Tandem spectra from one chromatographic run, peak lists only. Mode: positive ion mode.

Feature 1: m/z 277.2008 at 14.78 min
x: 175.149 | ab: 4.4
x: 161.136 | ab: 5.7
x: 149.149 | ab: 6.1
x: 135.116 | ab: 31.8
x: 133.101 | ab: 6.1
x: 121.102 | ab: 30.9
x: 119.086 | ab: 5.9
x: 109.098 | ab: 9.7
x: 107.085 | ab: 33.8
x: 105.070 | ab: 12.5
x: 96.093 | ab: 4.2
x: 95.084 | ab: 24.2
x: 94.078 | ab: 5.8
x: 93.070 | ab: 100.0
x: 92.058 | ab: 3.8
x: 91.054 | ab: 29.5
x: 82.074 | ab: 3.6
x: 81.070 | ab: 26.8
x: 79.053 | ab: 68.7
x: 77.038 | ab: 9.6
x: 69.071 | ab: 15.1
x: 67.053 | ab: 22.8

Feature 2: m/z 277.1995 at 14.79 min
x: 149.137 | ab: 5.6
x: 147.115 | ab: 5.7
x: 145.122 | ab: 5.2
x: 135.121 | ab: 16.2
x: 133.097 | ab: 9.8
x: 122.101 | ab: 5.4
x: 121.103 | ab: 30.0
x: 119.084 | ab: 7.4
x: 109.102 | ab: 8.7
x: 107.086 | ab: 46.6
x: 105.071 | ab: 9.5
x: 95.085 | ab: 15.0
x: 94.072 | ab: 8.2
x: 93.070 | ab: 100.0
x: 91.055 | ab: 12.8
x: 83.086 | ab: 4.3
x: 81.070 | ab: 27.9
x: 80.057 | ab: 6.4
x: 79.054 | ab: 47.3
x: 77.037 | ab: 9.4
x: 69.073 | ab: 6.3
x: 67.055 | ab: 9.2

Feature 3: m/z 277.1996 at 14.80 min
x: 147.123 | ab: 6.2
x: 135.117 | ab: 34.2
x: 134.106 | ab: 6.0
x: 133.100 | ab: 10.4
x: 131.086 | ab: 7.7
x: 121.101 | ab: 52.5
x: 119.088 | ab: 9.0
x: 109.102 | ab: 14.7
x: 108.092 | ab: 7.3
x: 107.086 | ab: 39.8
x: 105.069 | ab: 13.7
x: 97.103 | ab: 7.0
x: 95.086 | ab: 21.0
x: 94.072 | ab: 9.1
x: 93.070 | ab: 100.0
x: 91.055 | ab: 31.4
x: 83.087 | ab: 7.7
x: 81.070 | ab: 28.1
x: 79.054 | ab: 81.1
x: 77.039 | ab: 13.6
x: 69.069 | ab: 13.0
x: 67.053 | ab: 7.8

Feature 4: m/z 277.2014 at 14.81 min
x: 221.157 | ab: 6.1
x: 157.084 | ab: 4.2
x: 149.129 | ab: 11.0
x: 147.128 | ab: 7.4
x: 135.117 | ab: 19.7
x: 133.107 | ab: 9.5
x: 122.127 | ab: 5.0
x: 122.103 | ab: 4.6
x: 121.102 | ab: 28.9
x: 119.084 | ab: 9.2
x: 107.086 | ab: 43.6
x: 105.070 | ab: 12.6
x: 95.086 | ab: 24.5
x: 95.049 | ab: 6.1
x: 94.073 | ab: 7.6
x: 93.069 | ab: 100.0
x: 91.055 | ab: 18.2
x: 81.070 | ab: 20.4
x: 79.054 | ab: 70.7
x: 77.037 | ab: 6.3
x: 69.069 | ab: 15.2
x: 67.053 | ab: 11.9

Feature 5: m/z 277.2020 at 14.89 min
x: 223.156 | ab: 4.5
x: 213.163 | ab: 5.3
x: 149.134 | ab: 7.2
x: 147.129 | ab: 5.7
x: 135.117 | ab: 40.4
x: 135.078 | ab: 4.6
x: 123.081 | ab: 6.0
x: 121.100 | ab: 28.5
x: 107.085 | ab: 61.5
x: 105.074 | ab: 7.6
x: 97.065 | ab: 6.6
x: 95.091 | ab: 9.4
x: 94.077 | ab: 7.4
x: 93.069 | ab: 100.0
x: 91.053 | ab: 18.7
x: 83.085 | ab: 11.7
x: 81.069 | ab: 20.9
x: 79.054 | ab: 58.7
x: 77.037 | ab: 12.8
x: 69.070 | ab: 6.4
x: 67.056 | ab: 12.7
x: 65.034 | ab: 5.7

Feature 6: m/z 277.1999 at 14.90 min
x: 149.132 | ab: 12.8
x: 147.118 | ab: 8.7
x: 136.120 | ab: 10.9
x: 135.120 | ab: 9.5
x: 133.100 | ab: 7.8
x: 122.101 | ab: 5.7
x: 121.101 | ab: 28.3
x: 109.104 | ab: 13.4
x: 108.087 | ab: 9.1
x: 107.086 | ab: 49.0
x: 105.070 | ab: 7.0
x: 97.063 | ab: 5.9
x: 96.089 | ab: 5.4
x: 95.085 | ab: 18.8
x: 93.070 | ab: 100.0
x: 91.055 | ab: 15.9
x: 83.084 | ab: 13.4
x: 81.069 | ab: 24.7
x: 79.054 | ab: 47.8
x: 77.040 | ab: 17.0
x: 69.066 | ab: 7.9
x: 67.054 | ab: 17.2

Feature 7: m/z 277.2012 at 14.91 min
x: 149.131 | ab: 9.6
x: 136.120 | ab: 5.2
x: 135.117 | ab: 26.2
x: 133.103 | ab: 6.8
x: 121.102 | ab: 29.0
x: 119.088 | ab: 6.0
x: 109.105 | ab: 7.3
x: 108.088 | ab: 4.1
x: 107.087 | ab: 36.8
x: 105.072 | ab: 13.0
x: 105.045 | ab: 3.9
x: 95.084 | ab: 17.0
x: 94.073 | ab: 7.4
x: 93.071 | ab: 100.0
x: 91.055 | ab: 20.5
x: 83.104 | ab: 4.4
x: 83.085 | ab: 6.8
x: 81.070 | ab: 28.3
x: 79.055 | ab: 61.0
x: 77.039 | ab: 11.9
x: 69.071 | ab: 13.0
x: 67.056 | ab: 10.2

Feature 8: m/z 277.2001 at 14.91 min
x: 149.132 | ab: 9.4
x: 147.119 | ab: 5.5
x: 145.104 | ab: 4.7
x: 135.116 | ab: 21.9
x: 133.099 | ab: 12.3
x: 121.101 | ab: 32.5
x: 119.090 | ab: 7.8
x: 109.099 | ab: 13.6
x: 107.087 | ab: 45.6
x: 105.069 | ab: 14.7
x: 95.086 | ab: 21.3
x: 94.073 | ab: 11.1
x: 93.070 | ab: 100.0
x: 91.056 | ab: 19.3
x: 83.084 | ab: 11.2
x: 82.071 | ab: 4.9
x: 81.069 | ab: 25.0
x: 80.058 | ab: 4.8
x: 79.054 | ab: 61.8
x: 77.038 | ab: 12.9
x: 69.070 | ab: 12.9
x: 67.055 | ab: 9.8

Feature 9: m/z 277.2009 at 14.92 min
x: 163.148 | ab: 5.2
x: 135.117 | ab: 20.3
x: 133.107 | ab: 5.8
x: 131.081 | ab: 5.7
x: 121.100 | ab: 21.9
x: 119.085 | ab: 8.0
x: 109.102 | ab: 11.8
x: 107.086 | ab: 37.2
x: 105.068 | ab: 11.7
x: 95.086 | ab: 14.7
x: 95.048 | ab: 4.9
x: 94.075 | ab: 7.3
x: 93.070 | ab: 100.0
x: 92.058 | ab: 4.9
x: 91.054 | ab: 28.2
x: 83.089 | ab: 5.4
x: 83.056 | ab: 6.7
x: 81.070 | ab: 23.5
x: 79.054 | ab: 65.4
x: 77.041 | ab: 19.7
x: 69.071 | ab: 9.6
x: 67.055 | ab: 18.0

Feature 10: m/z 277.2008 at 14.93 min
x: 163.144 | ab: 4.9
x: 149.131 | ab: 7.0
x: 136.121 | ab: 5.6
x: 135.116 | ab: 28.2
x: 133.101 | ab: 5.6
x: 121.102 | ab: 28.2
x: 119.087 | ab: 11.1
x: 109.101 | ab: 8.3
x: 108.090 | ab: 6.5
x: 107.086 | ab: 40.5
x: 105.075 | ab: 10.2
x: 95.083 | ab: 14.9
x: 94.074 | ab: 11.8
x: 93.070 | ab: 100.0
x: 91.055 | ab: 28.9
x: 83.087 | ab: 10.6
x: 81.070 | ab: 20.8
x: 80.058 | ab: 4.5
x: 79.054 | ab: 71.3
x: 77.039 | ab: 8.7
x: 69.069 | ab: 7.6
x: 67.054 | ab: 16.9

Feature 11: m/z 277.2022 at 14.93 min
x: 149.130 | ab: 6.7
x: 135.117 | ab: 22.4
x: 133.102 | ab: 6.6
x: 129.065 | ab: 3.3
x: 121.101 | ab: 22.3
x: 119.084 | ab: 5.3
x: 109.100 | ab: 8.2
x: 108.093 | ab: 6.7
x: 107.086 | ab: 43.6
x: 105.069 | ab: 16.3
x: 95.086 | ab: 20.5
x: 94.074 | ab: 4.9
x: 93.070 | ab: 100.0
x: 92.059 | ab: 3.3
x: 91.054 | ab: 27.2
x: 83.085 | ab: 5.1
x: 81.069 | ab: 32.5
x: 80.055 | ab: 3.9
x: 79.054 | ab: 64.8
x: 77.038 | ab: 13.2
x: 69.069 | ab: 14.4
x: 67.054 | ab: 16.2

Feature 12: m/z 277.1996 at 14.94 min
x: 149.128 | ab: 7.2
x: 147.114 | ab: 11.4
x: 143.089 | ab: 8.8
x: 136.121 | ab: 4.8
x: 135.119 | ab: 19.7
x: 121.103 | ab: 28.0
x: 119.084 | ab: 11.0
x: 109.102 | ab: 17.5
x: 107.087 | ab: 55.6
x: 105.070 | ab: 13.9
x: 95.085 | ab: 28.6
x: 94.073 | ab: 6.2
x: 93.071 | ab: 100.0
x: 91.053 | ab: 40.9
x: 83.086 | ab: 10.1
x: 82.070 | ab: 6.3
x: 81.068 | ab: 32.0
x: 80.058 | ab: 10.8
x: 79.054 | ab: 65.3
x: 77.041 | ab: 10.9
x: 69.073 | ab: 6.3
x: 67.055 | ab: 38.6

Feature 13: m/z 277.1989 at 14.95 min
x: 175.145 | ab: 4.2
x: 135.118 | ab: 23.1
x: 133.104 | ab: 9.9
x: 129.070 | ab: 4.5
x: 121.102 | ab: 22.9
x: 119.084 | ab: 6.0
x: 109.100 | ab: 11.1
x: 109.068 | ab: 4.2
x: 108.089 | ab: 6.3
x: 107.085 | ab: 35.3
x: 105.067 | ab: 14.4
x: 95.087 | ab: 23.5
x: 94.075 | ab: 7.0
x: 93.070 | ab: 100.0
x: 91.054 | ab: 25.0
x: 84.088 | ab: 4.6
x: 81.072 | ab: 19.1
x: 79.054 | ab: 60.9
x: 77.040 | ab: 9.6
x: 71.047 | ab: 4.2
x: 69.074 | ab: 9.2
x: 67.053 | ab: 18.4

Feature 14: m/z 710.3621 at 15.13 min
x: 365.218 | ab: 5.3
x: 364.209 | ab: 25.0
x: 348.186 | ab: 6.8
x: 347.183 | ab: 32.6
x: 181.086 | ab: 7.4
x: 169.110 | ab: 2.1
x: 168.115 | ab: 6.0
x: 167.107 | ab: 100.0
x: 149.094 | ab: 5.8
x: 137.097 | ab: 4.8
x: 93.067 | ab: 2.2

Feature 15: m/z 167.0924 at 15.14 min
x: 131.091 | ab: 15.9
x: 129.074 | ab: 8.0
x: 121.101 | ab: 5.4
x: 119.088 | ab: 10.7
x: 116.066 | ab: 10.9
x: 115.054 | ab: 8.3
x: 105.067 | ab: 19.4
x: 95.086 | ab: 62.3
x: 95.050 | ab: 24.1
x: 94.076 | ab: 7.4
x: 93.071 | ab: 48.6
x: 92.059 | ab: 8.3
x: 91.054 | ab: 100.0
x: 81.070 | ab: 25.7
x: 80.055 | ab: 5.8
x: 79.054 | ab: 66.2
x: 77.038 | ab: 33.0
x: 67.054 | ab: 18.9
x: 65.037 | ab: 11.2

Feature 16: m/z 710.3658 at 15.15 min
x: 365.218 | ab: 5.6
x: 364.212 | ab: 24.0
x: 348.188 | ab: 6.4
x: 347.187 | ab: 34.8
x: 181.091 | ab: 4.1
x: 168.111 | ab: 14.2
x: 167.107 | ab: 100.0
x: 163.071 | ab: 2.5
x: 149.098 | ab: 3.8

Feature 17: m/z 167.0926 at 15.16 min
x: 131.083 | ab: 15.6
x: 129.067 | ab: 9.4
x: 121.103 | ab: 6.3
x: 119.087 | ab: 9.9
x: 116.060 | ab: 14.4
x: 115.053 | ab: 7.6
x: 107.088 | ab: 9.1
x: 105.072 | ab: 26.6
x: 103.053 | ab: 7.7
x: 95.086 | ab: 31.9
x: 95.047 | ab: 19.7
x: 94.072 | ab: 9.2
x: 93.071 | ab: 57.6
x: 92.059 | ab: 13.0
x: 91.054 | ab: 100.0
x: 81.070 | ab: 27.1
x: 81.032 | ab: 6.6
x: 80.060 | ab: 12.1
x: 79.055 | ab: 49.4
x: 77.039 | ab: 41.3
x: 67.054 | ab: 33.3
x: 65.038 | ab: 6.1

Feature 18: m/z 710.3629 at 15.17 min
x: 365.213 | ab: 7.2
x: 364.213 | ab: 30.4
x: 348.192 | ab: 9.6
x: 347.184 | ab: 38.7
x: 181.087 | ab: 5.7
x: 168.110 | ab: 12.0
x: 167.108 | ab: 100.0
x: 149.100 | ab: 8.3
x: 137.095 | ab: 4.3

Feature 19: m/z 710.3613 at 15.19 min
x: 365.207 | ab: 5.1
x: 364.214 | ab: 21.4
x: 348.185 | ab: 9.4
x: 347.184 | ab: 31.5
x: 181.088 | ab: 5.4
x: 168.111 | ab: 7.7
x: 167.107 | ab: 100.0
x: 149.095 | ab: 5.2
x: 137.098 | ab: 2.9

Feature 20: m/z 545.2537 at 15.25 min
x: 500.297 | ab: 11.0
x: 499.266 | ab: 38.5
x: 482.265 | ab: 23.5
x: 481.260 | ab: 39.0
x: 348.193 | ab: 18.1
x: 347.189 | ab: 66.4
x: 330.185 | ab: 10.5
x: 329.173 | ab: 44.6
x: 320.196 | ab: 29.9
x: 319.189 | ab: 100.0
x: 311.157 | ab: 19.4
x: 302.181 | ab: 19.5
x: 301.179 | ab: 66.9
x: 283.173 | ab: 20.3
x: 273.183 | ab: 10.8
x: 219.097 | ab: 14.8
x: 191.106 | ab: 27.2
x: 181.084 | ab: 40.0
x: 163.077 | ab: 48.8
x: 135.082 | ab: 27.3
x: 121.104 | ab: 9.9
x: 119.089 | ab: 10.3

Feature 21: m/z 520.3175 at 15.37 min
x: 502.327 | ab: 7.7
x: 427.331 | ab: 5.7
x: 335.242 | ab: 6.7
x: 258.108 | ab: 5.2
x: 185.079 | ab: 7.8
x: 184.076 | ab: 100.0
x: 104.106 | ab: 73.5
x: 95.084 | ab: 5.6

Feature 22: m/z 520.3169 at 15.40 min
x: 502.338 | ab: 8.4
x: 338.270 | ab: 4.4
x: 211.217 | ab: 4.0
x: 185.076 | ab: 7.6
x: 184.074 | ab: 100.0
x: 124.996 | ab: 3.9
x: 104.107 | ab: 61.8
x: 86.097 | ab: 5.9

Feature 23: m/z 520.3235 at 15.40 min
x: 502.327 | ab: 7.4
x: 422.234 | ab: 4.7
x: 349.225 | ab: 4.7
x: 347.208 | ab: 4.2
x: 289.163 | ab: 4.3
x: 262.169 | ab: 4.3
x: 258.118 | ab: 7.1
x: 184.074 | ab: 100.0
x: 105.114 | ab: 7.4
x: 104.107 | ab: 76.2

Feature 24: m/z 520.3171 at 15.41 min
x: 345.189 | ab: 4.2
x: 316.238 | ab: 4.6
x: 271.150 | ab: 5.6
x: 258.109 | ab: 3.9
x: 184.075 | ab: 100.0
x: 104.107 | ab: 84.6
x: 86.096 | ab: 11.1

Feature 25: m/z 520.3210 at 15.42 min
x: 502.324 | ab: 10.5
x: 337.273 | ab: 4.2
x: 289.195 | ab: 5.5
x: 186.100 | ab: 4.5
x: 185.083 | ab: 9.4
x: 184.074 | ab: 100.0
x: 139.076 | ab: 4.6
x: 128.134 | ab: 3.9
x: 125.001 | ab: 6.3
x: 104.106 | ab: 86.4
x: 96.025 | ab: 4.1
x: 86.095 | ab: 5.7
x: 79.047 | ab: 4.6

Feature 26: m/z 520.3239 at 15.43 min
x: 503.387 | ab: 4.8
x: 502.339 | ab: 4.5
x: 446.238 | ab: 4.2
x: 285.141 | ab: 4.7
x: 185.080 | ab: 10.2
x: 184.075 | ab: 100.0
x: 105.109 | ab: 8.3
x: 104.107 | ab: 55.8
x: 86.097 | ab: 11.4

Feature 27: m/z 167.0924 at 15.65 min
x: 119.085 | ab: 7.4
x: 116.059 | ab: 13.1
x: 115.057 | ab: 8.0
x: 109.064 | ab: 6.4
x: 106.072 | ab: 7.0
x: 105.069 | ab: 15.3
x: 105.048 | ab: 6.4
x: 103.056 | ab: 5.5
x: 95.085 | ab: 37.6
x: 95.046 | ab: 8.2
x: 94.077 | ab: 5.8
x: 93.071 | ab: 51.4
x: 91.054 | ab: 100.0
x: 81.069 | ab: 21.3
x: 81.031 | ab: 6.1
x: 79.053 | ab: 49.1
x: 78.041 | ab: 7.7
x: 77.038 | ab: 37.0
x: 69.082 | ab: 5.8
x: 69.036 | ab: 7.0
x: 67.055 | ab: 27.9
x: 52.919 | ab: 6.8

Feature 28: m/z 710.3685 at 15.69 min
x: 366.200 | ab: 2.1
x: 365.215 | ab: 9.0
x: 364.209 | ab: 41.9
x: 348.185 | ab: 7.1
x: 347.186 | ab: 23.8
x: 181.087 | ab: 6.6
x: 168.110 | ab: 13.0
x: 167.107 | ab: 100.0
x: 149.098 | ab: 4.6
x: 137.097 | ab: 3.0

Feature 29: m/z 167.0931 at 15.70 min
x: 131.082 | ab: 9.9
x: 121.100 | ab: 6.1
x: 119.087 | ab: 11.2
x: 117.069 | ab: 9.0
x: 116.061 | ab: 6.9
x: 115.057 | ab: 7.8
x: 107.084 | ab: 11.1
x: 105.071 | ab: 8.8
x: 103.055 | ab: 6.1
x: 96.050 | ab: 5.3
x: 95.087 | ab: 30.2
x: 95.047 | ab: 20.6
x: 93.070 | ab: 80.4
x: 92.057 | ab: 13.1
x: 91.054 | ab: 100.0
x: 83.050 | ab: 8.1
x: 81.069 | ab: 45.8
x: 79.054 | ab: 44.4
x: 78.042 | ab: 5.9
x: 77.039 | ab: 37.2
x: 67.054 | ab: 43.3
x: 65.042 | ab: 6.0

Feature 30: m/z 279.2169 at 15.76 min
x: 173.141 | ab: 5.2
x: 167.113 | ab: 6.1
x: 160.137 | ab: 5.3
x: 147.117 | ab: 10.0
x: 137.145 | ab: 6.1
x: 135.120 | ab: 6.3
x: 131.084 | ab: 5.0
x: 123.117 | ab: 10.2
x: 121.101 | ab: 12.2
x: 109.101 | ab: 27.8
x: 107.085 | ab: 14.1
x: 97.081 | ab: 7.4
x: 96.096 | ab: 7.4
x: 95.085 | ab: 87.3
x: 93.069 | ab: 13.3
x: 83.085 | ab: 13.7
x: 82.070 | ab: 5.1
x: 81.070 | ab: 100.0
x: 79.056 | ab: 7.3
x: 77.041 | ab: 5.4
x: 68.059 | ab: 5.2
x: 67.054 | ab: 74.7

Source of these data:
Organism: Eremophila arachnoides
MS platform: micrOTOF-Q II
Material: leaf extract
Setting: eremean
Phylogenetic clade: h3
Project: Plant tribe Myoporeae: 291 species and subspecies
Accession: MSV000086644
